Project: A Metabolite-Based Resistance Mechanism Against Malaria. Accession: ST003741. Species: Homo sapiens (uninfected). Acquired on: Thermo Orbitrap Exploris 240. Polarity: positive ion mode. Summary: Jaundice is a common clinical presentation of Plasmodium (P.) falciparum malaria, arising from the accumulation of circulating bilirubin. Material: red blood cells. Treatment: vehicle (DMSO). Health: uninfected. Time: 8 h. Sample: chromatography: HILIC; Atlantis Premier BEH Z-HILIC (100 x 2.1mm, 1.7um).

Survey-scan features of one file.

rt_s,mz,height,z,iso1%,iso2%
495,188.091,6.3e4,-,-,-
495,189.123,6.2e4,-,-,-
495,174.957,5.5e4,-,-,-
495,129.066,5.5e4,-,-,-
495,129.102,5.4e4,-,-,-
495,438.378,5.3e4,1,34,-
495,174.112,4.9e4,-,-,-
495,388.254,4.7e4,-,-,-
495,482.404,4.5e4,1,42,-
495,117.054,4.4e4,-,-,-
495,168.065,4.4e4,-,-,-
495,160.108,4.3e4,-,-,-
496,262.128,3.0e5,-,-,-
496,733.995,1.2e5,-,-,-
496,731.998,1.1e5,-,-,-
496,735.992,8.3e4,-,-,-
496,273.138,7.7e4,-,-,-
496,730.001,5.4e4,-,-,-
497,79.230,4.4e4,-,-,-
498,338.050,2.5e5,-,-,-
498,287.044,2.3e5,-,-,-
498,283.050,2.0e5,-,-,-
498,177.043,1.8e5,-,-,-
498,553.058,8.8e4,-,-,-
498,342.044,8.3e4,-,-,-
498,554.056,7.1e4,-,-,-
498,181.037,6.3e4,-,-,-
498,88.063,4.6e4,-,-,-
498,555.055,4.6e4,1,53,20
499,285.047,3.6e5,-,-,-
499,340.047,1.8e5,-,-,-
499,179.040,1.8e5,-,-,-
499,707.075,1.7e5,-,-,-
499,336.053,1.1e5,-,-,-
499,721.054,9.4e4,-,-,-
499,552.059,9.3e4,-,-,-
499,289.041,6.8e4,-,-,-
499,71.037,5.7e4,-,-,-
500,551.061,5.4e4,-,-,-
501,206.102,9.3e4,1,7,-
501,180.086,4.6e4,-,-,-
502,64.016,4.7e5,-,-,-
502,80.947,2.0e5,-,-,-
503,82.945,4.8e5,-,-,-
503,118.086,2.6e5,-,-,-
503,718.021,2.0e5,-,-,-
503,720.018,1.6e5,-,-,-
503,716.024,1.6e5,-,-,-
503,722.015,9.1e4,-,-,-
503,714.027,8.6e4,-,-,-
503,203.052,8.4e4,-,-,-
503,290.002,8.2e4,-,-,-
503,288.005,5.6e4,-,-,-
503,343.005,5.5e4,-,-,-
503,291.999,5.1e4,-,-,-
503,93.019,5.0e4,-,-,-
503,345.002,4.9e4,-,-,-
503,144.982,4.8e4,-,-,-
503,181.999,4.6e4,-,-,-
504,96.922,1.1e5,-,-,-
505,256.820,4.7e5,-,-,-
505,140.903,3.8e5,-,-,-
505,200.859,3.8e5,-,-,-
505,254.823,3.6e5,-,-,-
505,488.654,3.0e5,-,-,-
505,428.699,2.8e5,-,-,-
505,318.773,2.6e5,-,-,-
505,258.817,2.5e5,-,-,-
505,374.734,2.3e5,-,-,-
506,390.798,5.2e5,-,-,-
506,450.754,3.9e5,-,-,-
506,326.805,3.8e5,-,-,-
506,394.792,3.5e5,-,-,-
506,266.849,3.3e5,-,-,-
506,336.833,3.3e5,-,-,-
506,382.766,3.0e5,-,-,-
506,264.852,2.8e5,-,-,-
506,210.888,2.8e5,-,-,-
506,520.738,2.4e5,-,-,-
506,384.763,2.2e5,-,-,-
506,121.974,1.9e5,-,-,-
506,142.900,7.8e4,-,-,-
506,299.182,6.9e4,-,-,-
506,341.266,6.8e4,-,-,-
506,473.344,5.1e4,-,-,-
506,65.013,4.9e4,-,-,-
507,606.785,5.4e5,-,-,-
507,528.769,4.9e5,-,-,-
507,458.785,4.6e5,-,-,-
507,674.773,4.4e5,-,-,-
507,404.821,3.8e5,-,-,-
507,672.776,3.6e5,-,-,-
507,596.757,3.4e5,-,-,-
507,594.760,3.3e5,-,-,-
507,462.779,3.2e5,-,-,-
507,526.772,3.2e5,-,-,-
507,150.932,3.1e5,-,-,-
507,346.862,2.9e5,-,-,-
507,414.850,2.8e5,-,-,-
507,472.808,2.6e5,-,-,-
507,664.744,2.3e5,-,-,-
507,530.766,2.1e5,-,-,-
507,540.795,2.1e5,-,-,-
507,598.754,1.9e5,-,-,-
507,732.731,1.6e5,-,-,-
507,676.770,1.5e5,-,-,-
507,232.896,1.3e5,-,-,-
507,278.875,1.1e5,-,-,-
507,158.959,1.0e5,-,-,-
507,666.741,9.0e4,-,-,-
507,399.307,6.9e4,-,-,-
507,220.924,5.4e4,-,-,-
507,393.209,4.5e4,-,-,-
507,604.788,4.9e5,-,-,-
507,105.042,3.1e5,-,-,-
507,742.760,2.7e5,-,-,-
507,740.763,2.3e5,-,-,-
507,810.747,2.0e5,-,-,-
507,808.750,1.9e5,-,-,-
507,482.836,1.8e5,-,-,-
507,608.782,1.7e5,-,-,-
507,550.824,1.6e5,-,-,-
507,886.766,1.6e5,-,-,-
507,135.003,1.5e5,-,-,-
507,618.812,1.1e5,-,-,-
507,686.799,9.8e4,-,-,-
507,82.026,9.4e4,-,-,-
507,270.977,9.1e4,-,-,-
507,878.734,6.0e4,-,-,-
507,123.971,5.9e4,-,-,-
507,228.268,5.3e4,-,-,-
507,90.964,5.0e4,-,-,-
507,234.894,4.8e4,-,-,-
508,750.792,4.6e5,-,-,-
508,91.980,4.3e5,-,-,-
508,818.779,2.9e5,1,19,52
508,752.789,2.5e5,-,-,-
508,132.003,2.2e5,-,-,-
508,896.795,2.2e5,-,-,-
508,888.764,1.5e5,-,-,-
508,65.013,8.6e4,-,-,-
508,61.874,8.0e4,-,-,-
508,81.031,7.6e4,-,-,-
508,487.359,7.4e4,-,-,-
508,853.771,6.7e4,-,-,-
508,162.076,5.6e4,-,-,-
508,69.428,5.5e4,-,-,-
509,828.808,5.7e5,1,17,31
509,62.988,1.4e5,-,-,-
509,867.816,1.0e5,-,-,-
509,799.828,8.4e4,-,-,-
509,857.786,8.0e4,-,-,-
509,790.799,6.8e4,-,-,-
509,898.793,5.9e4,-,-,-
509,70.542,5.7e4,-,-,-
509,374.881,5.5e4,-,-,-
510,838.836,5.4e5,1,12,-
510,267.978,1.0e5,-,-,-
510,443.334,8.5e4,-,-,-
510,765.835,7.8e4,-,-,-
510,823.794,6.4e4,-,-,-
510,385.292,5.5e4,-,-,-
510,697.848,5.4e4,-,-,-
510,736.856,5.2e4,-,-,-
511,226.957,3.9e5,-,-,-
511,242.925,3.0e5,-,-,-
511,307.892,1.3e5,-,-,-
511,833.822,7.9e4,-,-,-
511,310.912,7.8e4,-,-,-
511,804.844,6.9e4,-,-,-
511,360.362,6.5e4,-,-,-
511,731.841,6.1e4,-,-,-
511,429.318,6.0e4,-,-,-
511,140.068,5.5e4,-,-,-
511,308.890,4.5e4,-,-,-
512,305.157,1.6e5,-,-,-
512,184.180,7.5e4,-,-,-
512,457.349,5.0e4,-,-,-
513,166.086,4.7e4,-,-,-
513,238.907,4.7e4,-,-,-
514,261.130,4.7e5,1,13,-
514,144.102,1.8e5,-,-,-
514,349.183,6.6e4,-,-,-
514,375.879,6.5e4,-,-,-
514,195.110,6.0e4,-,-,-
514,389.250,5.5e4,-,-,-
515,331.209,9.8e4,-,-,-
515,341.266,6.8e4,-,-,-
516,250.041,4.8e5,1,7,31
516,217.104,4.6e5,1,8,-
516,173.078,3.1e5,-,-,-
516,176.128,2.3e5,-,-,-
516,273.167,9.8e4,-,-,-
516,299.182,8.7e4,-,-,-
516,229.154,7.1e4,-,-,-
516,182.090,7.0e4,-,-,-
516,253.263,5.3e4,-,-,-
516,166.084,5.3e4,-,-,-
516,355.281,4.7e4,-,-,-
517,144.102,5.6e5,1,7,-
517,306.894,8.4e4,-,-,-
517,139.048,7.8e4,-,-,-
517,572.833,4.5e4,-,-,-
518,146.165,5.2e5,1,8,-
518,215.125,9.2e4,-,-,-
518,582.862,5.1e4,-,-,-
519,378.900,1.0e5,-,-,-
519,103.123,7.3e4,-,-,-
519,436.858,5.7e4,-,-,-
520,446.887,8.8e4,-,-,-
520,514.874,6.1e4,-,-,-
521,241.154,1.5e5,1,13,-
521,231.170,1.1e5,-,-,-
521,368.219,9.3e4,1,26,-
521,69.045,8.1e4,-,-,-
521,368.871,5.4e4,-,-,-
521,146.117,4.3e4,-,-,-
521,194.117,5.1e5,-,-,-
521,112.095,8.8e4,-,-,-
521,160.097,7.0e4,-,-,-
521,79.990,4.5e4,-,-,-
522,305.148,2.4e5,1,11,37
522,97.076,8.3e4,-,-,-
522,261.144,8.2e4,-,-,-
522,189.052,6.3e4,-,-,-
523,117.138,8.8e4,-,-,-
526,130.159,4.3e5,-,-,-
527,72.081,2.7e5,-,-,-
527,88.075,2.5e5,-,-,-
527,114.091,1.2e5,-,-,-
528,118.086,4.4e5,-,-,-
528,176.029,1.2e5,-,-,-
528,184.090,5.4e4,-,-,-
528,186.106,4.4e4,-,-,-
529,184.985,4.5e5,-,-,-
529,245.106,1.9e5,1,11,-
529,252.077,7.0e4,-,-,-
530,129.102,1.5e5,-,-,-
530,274.085,1.3e5,-,-,-
530,283.062,5.0e4,-,-,-
531,192.123,7.5e4,-,-,-
531,104.107,4.7e4,-,-,-
531,408.368,4.4e4,-,-,-
531,267.088,4.3e4,-,-,-
532,312.015,7.7e4,-,-,-
532,344.227,7.2e4,-,-,-
532,278.123,7.0e4,-,-,-
532,361.165,5.5e4,-,-,-
532,327.989,5.0e4,-,-,-
532,186.986,4.9e4,-,-,-
533,249.155,1.3e5,-,-,-
533,166.086,5.1e4,-,-,-
533,131.162,5.0e4,-,-,-
533,133.069,1.6e5,-,-,-
533,244.028,1.4e5,-,-,-
533,86.060,8.2e4,-,-,-
533,308.113,5.9e4,-,-,-
533,271.137,5.1e4,-,-,-
533,324.968,4.8e4,-,-,-
534,172.030,3.7e5,-,-,-
534,569.248,3.3e5,1,19,-
534,509.247,2.7e5,1,18,-
534,260.149,7.6e4,-,-,-
534,155.055,6.1e4,-,-,-
534,263.136,6.1e4,-,-,-
534,284.110,6.1e4,-,-,-
534,260.002,5.8e4,-,-,-
534,154.054,4.6e4,-,-,-
534,233.999,4.5e4,-,-,-
535,64.016,3.6e5,-,-,-
535,329.091,1.9e5,-,-,-
535,460.161,1.5e5,-,-,-
535,227.139,7.2e4,-,-,-
535,171.029,5.9e4,-,-,-
535,388.254,5.9e4,-,-,-
535,397.079,5.2e4,-,-,-
535,526.430,5.1e4,-,-,-
535,623.791,4.9e4,-,-,-
535,343.086,4.5e4,-,-,-
536,132.067,2.4e5,-,-,-
536,72.081,2.1e5,-,-,-
536,378.177,1.1e5,-,-,-
536,422.105,1.1e5,-,-,-
536,233.078,8.8e4,-,-,-
536,137.046,4.4e4,-,-,-
537,132.101,2.5e5,-,-,-
537,406.131,1.3e5,-,-,-
537,537.200,5.9e4,-,-,-
538,192.014,3.4e5,-,-,-
538,439.183,1.1e5,-,-,-
538,384.149,1.0e5,-,-,-
538,345.065,7.6e4,-,-,-
538,334.337,6.2e4,-,-,-
538,701.320,5.7e4,-,-,-
538,380.337,5.7e4,-,-,-
538,175.107,5.6e4,-,-,-
539,152.022,2.5e5,-,-,-
539,323.083,1.7e5,1,10,-
539,256.981,7.0e4,-,-,-
539,255.983,5.8e4,-,-,-
539,341.047,5.6e4,-,-,-
539,468.389,5.3e4,-,-,-
539,190.130,5.0e4,-,-,-
540,678.335,4.0e5,1,27,-
540,432.171,4.0e5,1,13,9
540,525.284,2.8e5,1,19,-
540,264.143,2.2e5,-,-,-
540,809.404,1.7e5,1,18,-
540,582.202,1.6e5,-,-,-
540,234.999,1.4e5,-,-,-
540,301.101,1.2e5,-,-,-
540,451.132,1.2e5,-,-,-
540,604.184,1.1e5,-,-,-
540,563.240,1.1e5,-,-,-
540,612.800,1.1e5,2,85,-
540,591.230,7.8e4,-,-,-
540,286.125,7.5e4,-,-,-
540,358.019,7.0e4,-,-,-
540,547.767,6.9e4,-,-,-
540,234.002,6.4e4,-,-,-
540,626.165,5.0e4,-,-,-
540,722.299,4.7e4,-,-,-
541,700.317,1.7e5,-,-,-
541,94.062,1.7e5,-,-,-
541,454.153,1.4e5,-,-,-
541,473.114,9.6e4,1,19,-
541,320.063,8.4e4,-,-,-
541,605.225,5.7e4,-,-,-
541,585.222,4.6e4,-,-,-
541,474.155,4.5e4,-,-,-
541,512.415,4.3e4,-,-,-
542,132.081,2.9e5,-,-,-
542,132.083,2.0e5,-,-,-
542,342.045,1.6e5,-,-,-
542,482.404,6.5e4,-,-,-
542,356.196,5.3e4,-,-,-
542,516.122,4.6e4,-,-,-
543,184.073,5.1e4,-,-,-
544,184.985,4.7e5,-,-,-
544,194.117,3.7e5,-,-,-
544,204.123,7.1e4,-,-,-
544,344.146,5.7e4,-,-,-
544,400.159,5.6e4,-,-,-
544,61.040,4.7e4,-,-,-
544,242.925,4.4e4,-,-,-
545,132.102,3.0e5,-,-,-
545,425.166,4.5e4,-,-,-
547,122.081,4.3e4,-,-,-
548,143.048,5.5e4,-,-,-
548,140.068,4.5e4,-,-,-
549,83.060,1.8e5,-,-,-
549,185.959,1.7e5,-,-,-
550,162.112,2.7e5,-,-,-
550,316.982,6.3e4,-,-,-
550,352.245,5.8e4,1,24,-
550,295.000,5.5e4,-,-,-
550,311.026,4.8e4,-,-,-
550,182.090,4.5e4,-,-,-
551,247.108,3.6e5,1,10,-
551,169.986,3.2e5,-,-,-
551,124.079,2.9e5,-,-,-
551,406.131,9.8e4,1,18,-
551,148.004,8.4e4,-,-,-
551,422.105,6.1e4,-,-,-
552,74.060,2.1e5,-,-,-
552,102.055,1.2e5,-,-,-
553,129.066,4.6e5,1,5,-
553,164.029,1.5e5,-,-,-
553,180.003,9.1e4,-,-,-
554,116.107,1.0e5,-,-,-
555,115.123,4.3e5,1,7,-
555,194.117,4.3e5,-,-,-
555,72.081,2.8e5,-,-,-
557,118.086,4.1e5,-,-,-
557,113.107,4.0e5,-,-,-
557,159.149,6.2e4,-,-,-
558,139.123,3.0e5,-,-,-
558,184.180,2.4e5,-,-,-
558,100.112,1.5e5,-,-,-
558,143.154,1.0e5,-,-,-
558,118.122,5.6e4,-,-,-
559,114.091,1.4e5,-,-,-
559,305.148,7.6e4,-,-,-
559,75.093,4.6e4,-,-,-
560,284.206,9.4e4,1,15,-
560,251.185,6.2e4,-,-,-
561,157.133,9.5e4,1,12,-
561,226.951,8.8e4,-,-,-
562,134.117,4.4e4,-,-,-
562,125.107,4.3e4,-,-,-
563,182.165,1.8e5,1,13,-
563,242.925,6.2e4,-,-,-
564,130.159,4.2e5,-,-,-
564,113.107,3.9e5,-,-,-
564,173.078,1.0e5,-,-,-
566,300.201,1.0e5,-,-,-
566,214.253,4.3e4,-,-,-
567,132.102,3.0e5,-,-,-
567,375.321,8.1e4,-,-,-
567,144.138,8.0e4,-,-,-
